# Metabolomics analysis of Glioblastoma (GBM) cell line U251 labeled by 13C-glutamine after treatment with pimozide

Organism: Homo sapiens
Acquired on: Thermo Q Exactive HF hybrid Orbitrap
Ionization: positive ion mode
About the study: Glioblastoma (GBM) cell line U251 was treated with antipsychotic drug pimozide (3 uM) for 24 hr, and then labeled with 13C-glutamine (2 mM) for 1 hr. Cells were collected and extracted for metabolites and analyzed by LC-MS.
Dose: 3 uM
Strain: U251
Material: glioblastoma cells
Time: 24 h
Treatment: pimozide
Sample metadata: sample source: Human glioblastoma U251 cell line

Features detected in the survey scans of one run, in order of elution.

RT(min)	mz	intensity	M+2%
6.12	163.053	6.4e5	-
6.12	175.057	2.4e5	-
6.13	221.169	5.7e5	-
6.13	178.053	2.6e5	-
6.13	345.151	2.5e5	-
6.13	271.115	3.0e5	-
6.13	135.030	2.1e5	-
6.13	285.130	1.8e5	-
6.14	88.021	8.3e5	-
6.14	136.022	2.9e5	-
6.14	287.089	1.7e5	-
6.14	186.112	5.9e5	-
6.16	371.146	2.3e5	-
6.17	381.223	2.4e5	-
6.17	224.128	9.2e5	-
6.17	102.055	7.9e5	-
6.17	456.224	3.3e5	-
6.17	146.165	3.0e5	-
6.17	61.011	2.8e5	-
6.17	410.184	2.8e5	-
6.17	324.052	2.4e5	-
6.17	377.228	2.4e5	-
6.17	393.223	2.3e5	-
6.17	227.139	1.7e5	-
6.17	132.077	2.1e5	-
6.17	203.102	1.9e5	-
6.17	486.236	1.6e5	-
6.17	412.199	1.5e5	-
6.17	138.055	5.4e5	-
6.17	215.139	3.1e5	-
6.17	178.086	2.9e5	-
6.17	485.358	1.8e5	-
6.17	530.262	1.8e5	-
6.17	87.026	1.8e5	-
6.17	546.258	1.6e5	-
6.17	304.175	1.6e5	-
6.18	472.220	3.9e5	-
6.18	365.227	3.0e5	-
6.18	342.151	2.9e5	-
6.18	484.220	2.8e5	-
6.18	349.117	2.4e5	-
6.18	468.224	1.9e5	-
6.18	354.133	1.9e5	-
6.18	589.171	1.6e5	-
6.18	467.260	1.5e5	-
6.18	398.183	3.0e5	-
6.18	106.049	1.6e5	-
6.18	455.261	1.5e5	-
6.18	421.254	1.9e5	-
6.18	157.086	1.5e5	-
6.18	295.165	1.5e5	-
6.18	206.103	1.5e5	-
6.19	242.079	2.1e5	-
6.19	334.185	2.0e5	-
6.19	354.212	2.1e5	-
6.19	162.058	2.4e5	-
6.19	170.117	2.4e5	-
6.20	292.175	2.3e5	-
6.21	290.159	2.4e5	-
6.21	278.159	4.1e5	-
6.21	280.263	3.3e5	-
6.21	113.060	2.2e5	-
6.21	109.065	1.8e5	-
6.21	280.175	1.6e5	-
6.21	324.201	2.4e5	-
6.21	131.070	1.7e5	-
6.21	145.097	4.0e5	-
6.22	155.106	1.8e5	-
6.22	122.081	5.9e5	-
6.22	415.165	2.7e5	-
6.22	141.091	2.3e5	-
6.22	311.127	1.7e5	-
6.24	337.169	1.5e5	-
6.24	205.081	2.7e5	-
6.24	396.222	1.8e5	-
6.24	148.042	9.9e5	-
6.24	166.053	7.3e5	-
6.24	164.037	6.9e5	-
6.24	176.055	6.4e5	-
6.24	340.196	3.0e5	-
6.24	177.102	2.7e5	-
6.24	414.233	2.5e5	-
6.24	134.044	2.0e5	-
6.24	426.233	1.8e5	-
6.24	137.096	1.6e5	-
6.24	152.093	1.6e5	-
6.24	158.045	1.5e5	-
6.24	146.027	5.5e5	-
6.24	282.279	4.7e5	-
6.24	376.341	2.1e5	-
6.24	419.315	1.9e5	-
6.24	135.066	1.8e5	-
6.24	100.021	1.7e5	-
6.24	359.315	1.6e5	-
6.24	127.086	1.6e5	-
6.25	203.139	3.6e5	-
6.25	117.102	2.6e5	-
6.26	182.081	1.9e5	-
6.26	279.685	3.7e5	-
6.27	175.086	6.0e5	-
